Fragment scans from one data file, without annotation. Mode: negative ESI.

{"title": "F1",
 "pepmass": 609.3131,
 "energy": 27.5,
 "mz_array": [59.0124,455.2652,413.2545,473.2755,71.0124,491.2856,85.0280,101.0231,431.2653,389.2548,113.0231,371.2442,83.0124,73.0281,61.9869,57.0331,99.0075],
 "intensity_array": [100,16,11,8,5,5,5,5,5,4,3,3,2,2,1,1,1]}

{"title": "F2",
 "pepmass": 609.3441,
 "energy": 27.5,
 "mz_array": [609.3446,325.1880,74.0055,141.0658,254.1513,211.1445,113.0344,575.3574,591.3307,145.0284,83.9899,415.2501,226.1201,155.0810,187.0907,71.9898,153.1023,87.0550],
 "intensity_array": [100,26,19,16,10,8,8,5,4,4,4,3,3,3,3,3,3,3]}

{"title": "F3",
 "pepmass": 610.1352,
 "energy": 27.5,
 "mz_array": [306.0766,143.0451,125.0231,128.0340,177.0187,272.0890,160.0064,99.0549,74.0232,179.0452,210.0879,254.0784,288.0659,86.0233,58.0284,177.0330,146.0449,153.0659],
 "intensity_array": [100,37,27,25,20,13,10,9,8,7,7,7,5,4,4,4,3,3]}

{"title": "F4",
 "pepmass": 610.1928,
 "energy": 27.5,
 "mz_array": [306.0766,143.0450,128.0341,404.1502,160.0063,272.0884,210.0877,74.0235,99.0549,254.0786,179.0456,288.0669,86.0234,146.0450,177.0330,141.0659,153.0658,87.0549],
 "intensity_array": [100,39,28,16,11,11,11,10,10,9,9,5,5,4,3,3,3,2]}

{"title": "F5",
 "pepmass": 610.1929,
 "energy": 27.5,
 "mz_array": [306.0767,143.0451,128.0341,404.1501,272.0887,160.0064,210.0884,74.0233,179.0455,254.0784,99.0550,177.0327,86.0232,288.0665,58.0283,146.0448,153.0658,135.0552],
 "intensity_array": [100,41,28,19,13,11,11,9,9,9,7,5,5,5,4,3,3,3]}

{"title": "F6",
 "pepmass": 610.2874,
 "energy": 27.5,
 "mz_array": [610.2872,88.0389,132.0290,289.2176,332.2235,88.9866,115.0023,71.0124,495.2572,315.1973,242.1304,148.0879,333.2070,167.0339,60.9915,59.0123,180.0778,96.9588],
 "intensity_array": [100,52,46,21,17,16,16,13,7,6,4,3,3,2,2,2,2,2]}

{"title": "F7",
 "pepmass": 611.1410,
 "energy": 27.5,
 "mz_array": [305.0668,125.0232,137.0233,167.0341,165.0184,139.0390,179.0341,219.0659,109.0282,111.0437,221.0451,164.0106,306.0700,261.0768,123.0074,177.0546,57.0332,204.0421],
 "intensity_array": [100,59,18,17,15,14,13,12,7,5,5,4,4,4,4,3,3,3]}

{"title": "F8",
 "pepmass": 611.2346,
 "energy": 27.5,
 "mz_array": [163.1119,99.0801,325.0931,241.1441,251.0924,179.1433,285.1343,193.1226,165.1273,237.1132,72.9917,121.0284,109.0644,111.0804,125.0230,164.1160,207.1019,59.0124],
 "intensity_array": [100,34,21,19,17,17,15,10,5,5,5,4,4,3,2,2,2,2]}

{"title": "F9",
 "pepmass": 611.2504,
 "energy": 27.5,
 "mz_array": [549.2136,489.1920,59.0124,149.0234,96.9587,401.1607,150.0311,121.0284,507.2040,164.0467,189.0553,341.1392,134.0363,459.1839,159.0450,61.9871,133.0286,149.0602],
 "intensity_array": [100,83,67,53,17,13,13,12,12,10,9,9,8,8,7,7,7,7]}

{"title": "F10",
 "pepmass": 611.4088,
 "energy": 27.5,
 "mz_array": [421.6937,329.0083,356.6212,192.9595,176.5674,103.3916,97.3282,80.2181,100.6310,62.8246,56.8818],
 "intensity_array": [100,88,79,72,68,67,62,59,59,56,50]}

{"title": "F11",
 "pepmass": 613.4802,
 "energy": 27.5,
 "mz_array": [61.9869],
 "intensity_array": [100]}

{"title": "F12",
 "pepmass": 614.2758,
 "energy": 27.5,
 "mz_array": [306.0768,143.0451,128.0341,272.0889,160.0063,99.0549,74.0233,254.0784,179.0455,210.0878,288.0661,86.0234,58.0285,146.0446,177.0332,167.0454,153.0659,141.0659],
 "intensity_array": [100,47,30,17,13,11,11,10,9,8,7,6,5,4,4,4,3,3]}

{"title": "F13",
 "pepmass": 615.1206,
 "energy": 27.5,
 "mz_array": [255.0511,153.0183,359.0623,165.0547,125.0232,72.9917,179.0342,151.0027,83.0124,193.0503,107.0488,315.0723,149.0597,93.0332,109.0283,178.9976,133.0283,149.0232],
 "intensity_array": [100,84,50,43,35,21,12,11,9,8,7,6,5,5,5,3,3,3]}

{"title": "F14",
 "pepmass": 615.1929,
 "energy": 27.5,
 "mz_array": [191.0553,85.0280,93.0331,127.0386,367.1395,87.0074,192.0589,190.9873,423.1302,59.0125,79.9559,111.0438],
 "intensity_array": [100,8,2,2,2,1,1,1,1,1,1,1]}

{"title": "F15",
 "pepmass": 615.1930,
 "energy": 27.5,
 "mz_array": [191.0553,85.0280,93.0331,127.0387,87.0073,192.0591,367.1403,111.0437,125.0233,191.1230,59.0124,113.0229],
 "intensity_array": [100,8,3,2,1,1,1,1,1,1,1,1]}

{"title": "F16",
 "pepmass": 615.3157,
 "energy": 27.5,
 "mz_array": [255.2335,579.3413,615.3143,59.0123,341.1090,191.0558,323.0997,119.0338,179.0556,89.0229,71.0124,135.0441,480.5087,113.0230,495.9879,129.0856,89.0846,190.1360],
 "intensity_array": [100,82,79,76,65,63,50,48,41,34,32,32,26,26,26,22,22,21]}

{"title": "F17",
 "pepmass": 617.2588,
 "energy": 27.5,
 "mz_array": [617.2588,581.2822,557.2435,59.0125,435.2247,71.0124,101.0229,241.0989,85.0279,96.9587,73.0280,89.0230,573.2902,113.0232,575.2747,173.0434,366.1843,269.1298],
 "intensity_array": [100,88,46,32,25,21,20,18,15,14,12,12,12,11,11,8,7,7]}

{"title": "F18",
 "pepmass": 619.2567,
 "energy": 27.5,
 "mz_array": [459.1830,533.2198,619.2568,518.1958,473.1985,416.1642,532.2099,587.2326,474.2052,460.1823,415.1558,583.1239,96.9586,534.2225,401.1430,430.1805,519.1993,78.9576],
 "intensity_array": [100,74,64,46,18,14,8,6,6,5,4,4,4,4,4,3,3,3]}

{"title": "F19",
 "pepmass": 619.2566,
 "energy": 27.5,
 "mz_array": [459.1830,533.2199,619.2563,518.1961,416.1649,473.1978,532.2101,587.2305,474.2055,460.1894,415.1548,96.9585,534.2211,78.9575,152.9948,430.1809,583.1245,317.2125],
 "intensity_array": [100,78,71,46,16,16,7,7,6,6,5,4,4,3,3,3,3,2]}

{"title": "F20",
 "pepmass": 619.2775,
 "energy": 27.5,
 "mz_array": [408.1931,138.0912,426.2039,589.2674,225.1029,239.1187,619.2775,227.1186,364.2036,199.0871,136.0756,456.2137,201.1390,271.1087,438.2034,240.1266,382.2130,173.1072],
 "intensity_array": [100,57,55,55,45,39,36,34,30,30,28,27,21,18,12,12,11,10]}

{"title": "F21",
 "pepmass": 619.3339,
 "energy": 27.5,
 "mz_array": [619.3344,59.0124,157.0861,293.2123,71.0124,73.0280,101.0230,131.0337,143.0339,87.0073,115.0388,85.0280,311.2226,89.0230,205.0709,171.1019,87.0436,187.0966],
 "intensity_array": [100,15,12,12,10,10,7,7,7,6,5,5,4,3,3,3,3,3]}

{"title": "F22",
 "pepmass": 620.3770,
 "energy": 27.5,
 "mz_array": [61.9869,332.0505,545.5479,333.3994,456.0771,78.9579,223.0212,265.1858],
 "intensity_array": [100,2,2,2,2,2,2,2]}

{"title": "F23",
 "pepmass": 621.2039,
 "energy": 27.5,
 "mz_array": [323.0985,59.0124,125.0231,71.0124,89.0230,101.0230,99.0438,57.0332,113.0231,82.9527,119.0337,477.1610,305.0881,179.0551,138.0312,221.0663,85.0281,161.0442],
 "intensity_array": [100,93,68,56,54,48,47,40,33,29,27,22,21,20,19,15,15,14]}

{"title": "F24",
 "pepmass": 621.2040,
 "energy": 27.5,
 "mz_array": [323.0986,153.0546,59.0124,125.0231,89.0229,71.0124,101.0230,99.0438,57.0332,119.0337,113.0231,179.0554,365.1079,221.0663,85.0279,305.0896,161.0444,138.0312],
 "intensity_array": [100,78,73,58,47,47,46,42,36,27,25,19,17,17,14,12,11,11]}

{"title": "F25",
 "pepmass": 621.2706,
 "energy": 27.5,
 "mz_array": [387.1081,193.0497,178.0262,621.2723,167.0343,176.0107,152.0104,357.0973,191.0338,372.1215,151.0393,160.0155,137.0231,177.0189,161.0241,190.0261,150.0314,124.0154],
 "intensity_array": [100,82,67,58,56,51,46,36,27,24,15,15,14,13,11,11,10,10]}

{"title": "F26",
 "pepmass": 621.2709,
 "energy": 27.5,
 "mz_array": [179.0705,146.0362,164.0469,161.0597,393.1721,423.1822,150.0313,405.1710,165.0545,257.1186,441.1923,147.0438,135.0441,375.1609,108.0204,145.0285,360.1383,163.0388],
 "intensity_array": [100,69,49,22,7,5,4,4,4,4,4,3,3,2,2,2,2,2]}

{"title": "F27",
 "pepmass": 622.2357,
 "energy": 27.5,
 "mz_array": [622.2358,88.0389,71.0124,59.0124,101.0230,89.0230,115.0024,119.0336,507.2071,161.0446,73.0280,132.0289,113.0230,506.2247,85.0279,604.2255,301.1651,173.0444],
 "intensity_array": [100,29,24,21,17,15,14,10,9,8,6,6,5,4,4,3,3,2]}

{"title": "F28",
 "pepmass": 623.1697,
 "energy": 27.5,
 "mz_array": [267.0665,109.0282,499.2127,587.1921,239.0708,175.0389,543.2067,147.0440,61.9869,96.9588,250.0627,145.0286,121.0283,268.0733,211.0763,159.0439,146.0358,266.0587],
 "intensity_array": [100,70,41,22,21,17,16,13,13,12,10,9,8,7,7,5,5,5]}

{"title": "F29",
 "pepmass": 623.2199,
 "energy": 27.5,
 "mz_array": [89.0230,293.0880,71.0124,59.0124,125.0231,233.0665,149.0446,101.0232,99.0075,113.0230,97.0280,73.0281,115.0390,131.0336,85.0281,191.0560,69.0334,119.0341],
 "intensity_array": [100,89,67,64,54,42,20,19,15,13,12,9,9,9,8,8,8,6]}

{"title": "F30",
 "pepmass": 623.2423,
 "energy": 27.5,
 "mz_array": [61.9870,96.9591,195.0656,179.0712,109.0287,253.1246,146.0372,123.0441,377.1773,164.0470,435.2172,59.0124,191.0706,440.7785,180.0415,177.0544,137.0235,92.1051],
 "intensity_array": [100,67,39,34,32,27,25,22,21,21,21,21,19,19,18,17,17,16]}

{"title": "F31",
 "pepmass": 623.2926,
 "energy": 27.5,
 "mz_array": [163.0601,59.0124,101.0230,73.0280,205.0711,103.0387,89.0229,71.0124,143.0338,131.0337,265.0933,119.0337,85.0280,145.0492,87.0073,115.0387,315.0510,271.0251],
 "intensity_array": [100,69,58,35,28,24,24,21,15,11,11,10,10,10,9,9,7,5]}

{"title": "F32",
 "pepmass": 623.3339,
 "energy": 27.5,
 "mz_array": [579.3447,101.0706,623.3357,561.3367,61.9870,207.1013,477.2674,467.2819,580.3475,340.0953,123.0441,393.2072,245.1184,359.1982,99.0801,57.0331,96.9587,82.9525],
 "intensity_array": [100,13,13,9,8,7,5,5,5,4,4,4,4,4,4,3,3,3]}

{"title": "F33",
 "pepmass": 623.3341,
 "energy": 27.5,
 "mz_array": [623.3354,579.3445,101.0705,365.2122,281.1550,61.9869,84.0440,231.1386,81.0332,99.0440,99.0549,256.1351,99.0802,101.0596,479.2789,459.2546,96.9586,123.0802],
 "intensity_array": [100,80,51,51,30,28,26,24,21,19,19,19,16,15,13,13,13,13]}

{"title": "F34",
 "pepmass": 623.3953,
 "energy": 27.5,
 "mz_array": [623.3961,133.0282,134.0361,160.0156,193.0499,179.0337,608.3751,175.0392,135.0436,178.0260,593.3483,149.0598,105.0333,507.2750,177.0185,132.0205,477.2634,161.0227],
 "intensity_array": [100,36,15,12,10,10,9,9,8,5,5,4,4,4,4,3,2,2]}

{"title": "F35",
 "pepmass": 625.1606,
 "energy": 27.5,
 "mz_array": [306.0766,128.0341,143.0450,272.0890,304.0609,625.1614,320.0922,127.0500,254.0784,210.0877,179.0452,74.0234,160.0063,99.0549,125.0343,288.0660,175.0171,86.0233],
 "intensity_array": [100,92,60,50,44,23,23,18,17,16,15,15,15,14,10,8,8,7]}

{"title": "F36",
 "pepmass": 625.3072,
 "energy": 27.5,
 "mz_array": [59.0124,471.2600,429.2494,489.2715,387.2399,447.2615,507.2796,85.0280,71.0122,101.0231,113.0232,405.2499,83.0126,173.0450,73.0281,143.1060,191.0553,125.0228],
 "intensity_array": [100,16,16,13,10,8,7,7,5,5,4,4,2,2,2,1,1,1]}

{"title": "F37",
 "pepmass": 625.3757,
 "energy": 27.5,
 "mz_array": [577.3724,368.2305,625.3739,61.9869,281.1992,200.1397,115.0865,182.1286,155.1184,165.1027,184.1081,197.1657,578.3777,299.2090,268.2037,87.0549,101.0706,167.0816],
 "intensity_array": [100,47,33,18,15,14,8,8,8,7,7,7,7,7,7,6,6,6]}

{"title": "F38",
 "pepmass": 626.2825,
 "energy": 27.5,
 "mz_array": [626.2820,132.0291,88.0389,214.1351,115.0024,257.1423,330.2066,71.0123,287.2010,511.2509,240.1151,121.0280,125.0230,313.1826,137.0234,135.0802,90.9845,96.9583],
 "intensity_array": [100,42,42,17,14,12,11,11,8,7,5,5,5,4,4,3,3,3]}

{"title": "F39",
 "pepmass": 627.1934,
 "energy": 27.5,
 "mz_array": [88.9866,89.0230,60.9917,87.0073,88.0024,88.9649,59.0123],
 "intensity_array": [100,17,12,2,2,2,1]}

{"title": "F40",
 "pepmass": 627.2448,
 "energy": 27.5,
 "mz_array": [59.0125,343.1190,149.0234,195.0656,180.0420,164.0468,270.0897,193.0499,505.1911,565.2069,328.0955,285.1137,121.0281,96.9586,150.0311,405.1553,297.0775,311.1298],
 "intensity_array": [100,93,42,23,14,14,11,10,9,7,7,6,6,6,5,5,4,4]}

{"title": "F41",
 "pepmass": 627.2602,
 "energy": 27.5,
 "mz_array": [151.0025,383.1502,125.0231,81.0331,107.0125,123.0075,95.0124,65.9971,67.0174,243.1021,108.0204,153.0179,79.0174,152.0105,121.0283,69.0332,97.0280,109.0282],
 "intensity_array": [100,51,33,25,13,12,10,5,5,4,4,3,3,3,2,2,2,2]}

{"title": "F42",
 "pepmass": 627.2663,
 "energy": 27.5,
 "mz_array": [301.1656,163.1118,113.0595,99.0801,227.1648,125.0595,325.0931,123.0802,251.0924,283.1552,209.1541,193.1227,109.0646,83.0488,107.0486,221.1544,95.0489,57.0332],
 "intensity_array": [100,33,25,15,12,9,8,6,6,6,5,3,3,3,2,2,2,2]}

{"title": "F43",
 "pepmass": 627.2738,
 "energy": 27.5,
 "mz_array": [179.0698,255.0397,96.9589,234.2963,61.9869,62.0480],
 "intensity_array": [100,65,49,48,40,34]}

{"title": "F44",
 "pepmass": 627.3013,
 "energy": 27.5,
 "mz_array": [59.0124,141.0157,275.0623,507.2450,363.1661,249.1858,331.1806,567.2664,97.0282,317.0739,473.2941,173.0298,257.0509,140.9740,335.0857],
 "intensity_array": [100,79,8,6,3,2,2,2,1,1,1,1,1,1,1]}

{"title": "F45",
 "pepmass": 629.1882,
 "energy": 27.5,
 "mz_array": [467.1349,125.0231,305.0666,629.1878,167.0341,137.0232,317.0667,177.0184,139.0389,109.0281,231.0658,165.0182,179.0339,191.0343,134.0361,151.0392,149.0234,149.0596],
 "intensity_array": [100,36,25,23,23,22,20,17,16,14,14,12,11,11,10,10,9,8]}

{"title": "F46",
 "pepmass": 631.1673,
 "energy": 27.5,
 "mz_array": [305.0667,125.0231,137.0231,543.1876,139.0389,317.0662,167.0340,165.0183,109.0281,177.0182,231.0661,99.0801,469.1887,221.0449,149.0233,499.1982,179.0343,219.0662],
 "intensity_array": [100,100,72,70,50,46,44,42,41,36,31,29,29,29,28,26,24,24]}

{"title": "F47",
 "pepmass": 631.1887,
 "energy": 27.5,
 "mz_array": [191.0554,85.0281,383.1349,125.0231,439.1252,93.0331,127.0388,192.0590,87.0074,59.0125,72.9918,113.0230,173.0443,111.0074,190.9873],
 "intensity_array": [100,8,6,5,3,3,2,2,2,1,1,1,1,1,1]}

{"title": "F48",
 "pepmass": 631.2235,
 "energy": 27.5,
 "mz_array": [306.0766,143.0451,128.0340,572.1492,167.9990,124.0088,283.0758,272.0893,210.0884,74.0232,160.0065,186.0095,179.0455,99.0550,254.0778,57.9742,72.9917,362.0656],
 "intensity_array": [100,43,33,28,21,17,14,13,12,10,10,10,9,9,9,7,7,7]}

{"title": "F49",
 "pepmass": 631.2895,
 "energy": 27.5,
 "mz_array": [595.3134,631.2867,145.0289,78.9575,342.6892,482.3005,415.2510,134.0358,283.7117,217.0028,394.3271,61.9870,118.9127,139.9980],
 "intensity_array": [100,89,85,82,61,59,57,56,52,50,50,49,48,44]}

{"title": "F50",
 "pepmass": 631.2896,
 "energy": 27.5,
 "mz_array": [631.2877,595.3114,145.0284,175.0398,599.8707,504.9933,496.9759,95.8870,116.0490,84.0291,53.9355],
 "intensity_array": [100,84,71,64,40,35,33,30,27,27,20]}

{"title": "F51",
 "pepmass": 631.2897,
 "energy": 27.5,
 "mz_array": [595.3084,631.2938,285.2079,145.0280,158.0542,194.2397,59.0126],
 "intensity_array": [100,79,48,29,29,29,20]}

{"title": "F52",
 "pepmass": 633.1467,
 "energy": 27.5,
 "mz_array": [165.0183,327.0723,121.0282,305.0668,125.0232,207.0295,137.0233,164.0105,166.0215,328.0758,93.0333,167.0340,179.0340,109.0280,139.0387,77.0382],
 "intensity_array": [100,67,10,7,5,3,2,2,2,2,1,1,1,1,1,1]}

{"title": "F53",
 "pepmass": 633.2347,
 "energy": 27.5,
 "mz_array": [371.1141,356.0904,245.1181,137.0232,261.1132,355.0824,233.1181,195.0652,263.1295,177.0185,409.1661,151.0392,138.0313,179.0341,192.0422,193.0503,178.0269,327.0884],
 "intensity_array": [100,64,41,40,18,17,15,15,15,14,13,12,12,12,8,8,8,8]}

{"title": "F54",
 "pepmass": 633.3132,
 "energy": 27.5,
 "mz_array": [249.1858,341.1089,89.0229,59.0124,71.0124,323.0982,101.0230,113.0231,179.0552,119.0337,573.2919,87.0073,161.0443,85.0281,143.0337,291.1967,83.0125,96.9586],
 "intensity_array": [100,62,61,54,42,27,26,22,22,22,16,10,10,7,7,5,4,4]}

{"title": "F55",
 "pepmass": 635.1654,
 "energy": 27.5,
 "mz_array": [96.9587,79.9559,96.9831,78.9576],
 "intensity_array": [100,2,1,1]}

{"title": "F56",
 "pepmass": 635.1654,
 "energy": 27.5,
 "mz_array": [96.9587,79.9559,96.9330,78.9576],
 "intensity_array": [100,2,1,1]}

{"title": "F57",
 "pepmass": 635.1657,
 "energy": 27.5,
 "mz_array": [96.9587,78.9577,79.9559,96.9846],
 "intensity_array": [100,2,2,1]}

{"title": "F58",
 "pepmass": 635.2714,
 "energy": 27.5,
 "mz_array": [351.1451,227.1284,183.1382,245.1545,407.1350,217.1592,333.1346,165.1275,379.1399,181.1227,289.1442,263.1656,151.0751,99.0439,209.1180,215.1439,352.1485,72.9916],
 "intensity_array": [100,82,59,43,39,38,26,13,9,9,8,7,5,5,5,4,3,2]}

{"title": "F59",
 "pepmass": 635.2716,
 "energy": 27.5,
 "mz_array": [442.1985,396.1565,605.2622,241.0979,215.0823,635.2715,138.0912,472.2087,233.0928,424.1882,161.0710,243.1136,215.1175,255.1137,136.0756,303.0988,466.1630,189.1025],
 "intensity_array": [100,96,91,83,78,77,64,49,42,40,36,36,36,32,30,25,25,23]}

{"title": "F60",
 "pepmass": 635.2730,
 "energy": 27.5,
 "mz_array": [215.0821,241.0981,635.2703,233.0928,472.2094,244.0983,396.1568,175.0503,468.1774,303.0985,161.0708,255.1139,215.1161,161.0475,164.1071,305.1141,138.0914,424.1880],
 "intensity_array": [100,62,51,46,36,34,34,30,27,24,23,21,20,20,20,19,17,17]}

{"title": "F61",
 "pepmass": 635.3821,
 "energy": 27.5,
 "mz_array": [591.3924,635.3823,329.2238,387.1085,215.1438,549.3689,315.2080,371.2447,112.0867,167.0343,573.3817,58.0397,359.2025,99.0803,377.2128,152.0103,176.0106,123.0803],
 "intensity_array": [100,43,31,23,21,17,15,13,13,12,11,11,11,10,9,9,9,9]}

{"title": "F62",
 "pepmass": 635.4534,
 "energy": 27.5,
 "mz_array": [59.0124,89.0229,71.0124,101.0229,119.0339,113.0229],
 "intensity_array": [100,5,2,2,2,1]}

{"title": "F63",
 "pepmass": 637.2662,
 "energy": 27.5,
 "mz_array": [195.0656,387.1090,180.0420,167.0340,152.0104,637.2657,179.0339,162.0313,413.1969,176.0106,193.0498,388.1162,194.0576,151.0388,191.0342,178.0261,150.0311,137.0236],
 "intensity_array": [100,74,61,36,34,31,27,27,26,25,23,21,21,20,18,18,14,11]}

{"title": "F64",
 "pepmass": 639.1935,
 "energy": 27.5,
 "mz_array": [189.0760,129.0544,99.0801,449.1087,127.0751,125.0231,259.0610,269.0455,171.0651,287.0560,151.0027,145.0859,190.0794,59.0124,178.9980,189.1426],
 "intensity_array": [100,44,14,13,12,7,7,6,3,3,2,2,2,1,1,1]}

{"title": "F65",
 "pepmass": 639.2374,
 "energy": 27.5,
 "mz_array": [177.0549,162.0312,61.9869,195.0659,180.0420,121.0282,151.0390,163.0387,373.1293,179.0345,371.1131,193.0494,372.1210,109.0280,209.0455,96.9591,147.0445,137.0233],
 "intensity_array": [100,88,32,18,13,13,11,11,10,9,9,7,6,6,6,6,5,5]}

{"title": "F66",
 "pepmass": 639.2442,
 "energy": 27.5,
 "mz_array": [502.1599,639.2439,476.1804,309.0617,326.0883,266.0436,231.0770,283.0701,175.0503,266.0798,490.1594,352.0677,489.1517,310.0702,148.0393,459.1539,173.0345,242.0833],
 "intensity_array": [100,89,60,46,40,40,38,33,32,31,24,23,22,22,20,19,18,17]}

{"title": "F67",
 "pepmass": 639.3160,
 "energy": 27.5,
 "mz_array": [279.2327,341.1082,89.0229,603.3364,639.3172,59.0124,323.0975,71.0124,119.0339,179.0557,101.0230,113.0230,61.9869,96.9591,382.2139,143.9113,338.7341,311.1745],
 "intensity_array": [100,66,52,52,49,44,35,27,24,21,16,15,12,12,9,9,9,9]}

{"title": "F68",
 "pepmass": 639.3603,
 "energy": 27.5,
 "mz_array": [255.2329,59.0124,89.0230,341.1084,579.3395,71.0126,119.0342,323.0990,113.0236,101.0234,179.0552,259.0435,269.2507,100.9501,87.0074,208.0057],
 "intensity_array": [100,41,40,37,27,26,24,24,17,16,14,6,6,6,6,6]}

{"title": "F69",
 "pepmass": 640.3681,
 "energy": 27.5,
 "mz_array": [61.9869,577.3723,368.2297,281.1982,115.0866,200.1407,165.1031,182.1299,184.1091,578.3796,87.0551,268.2035,197.1656,85.0394],
 "intensity_array": [100,30,6,3,2,2,1,1,1,1,1,1,1,1]}

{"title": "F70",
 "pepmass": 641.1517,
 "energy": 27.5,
 "mz_array": [125.0231,177.0184,305.0667,165.0183,137.0232,197.0447,335.0778,303.0509,57.0331,167.0339,139.0388,164.0105,109.0281,179.0340,149.0233,219.0659,121.0281,111.0437],
 "intensity_array": [100,59,30,19,15,10,8,7,7,7,5,5,5,5,4,4,4,2]}

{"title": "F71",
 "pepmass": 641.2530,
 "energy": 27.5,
 "mz_array": [177.0547,162.0313,61.9869,109.0281,341.1043,587.2263,167.0343,96.9584,605.2759,179.0340,152.0096,151.0396,163.0390,181.0498,247.0850,442.9743,161.0234,127.0835],
 "intensity_array": [100,95,21,15,15,15,13,13,13,12,11,11,11,9,9,8,8,8]}

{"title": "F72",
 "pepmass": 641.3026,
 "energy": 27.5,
 "mz_array": [581.2818,435.2238,71.0124,101.0230,59.0124,85.0280,73.0281,113.0231,289.1659,161.0445,89.0230,83.0124,125.0231,582.2855,99.0074,103.0387,87.0072,143.0339],
 "intensity_array": [100,42,32,30,29,19,17,14,13,11,8,7,6,6,5,4,3,3]}

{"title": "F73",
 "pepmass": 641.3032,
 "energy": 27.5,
 "mz_array": [189.0761,129.0545,127.0752,99.0801,190.0794,171.0653,145.0859,257.1187,191.0812,59.0123,130.0579,449.1098,189.0060],
 "intensity_array": [100,45,14,12,4,3,2,2,1,1,1,1,1]}

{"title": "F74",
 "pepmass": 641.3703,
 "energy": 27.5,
 "mz_array": [577.3722,368.2303,281.1985,200.1397,268.2030,165.1020,197.1654,115.0864,641.3755,182.1294,87.0549,155.1176,140.0706,167.0816,113.0343,184.1074,299.2084,155.0812],
 "intensity_array": [100,37,12,11,7,7,6,6,6,6,5,5,5,5,5,4,4,4]}

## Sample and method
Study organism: Ginkgo biloba
Instrument: Q Exactive
Dataset: Reference metabolome of Ginkgo biloba, several tissues, redundant spectra removed
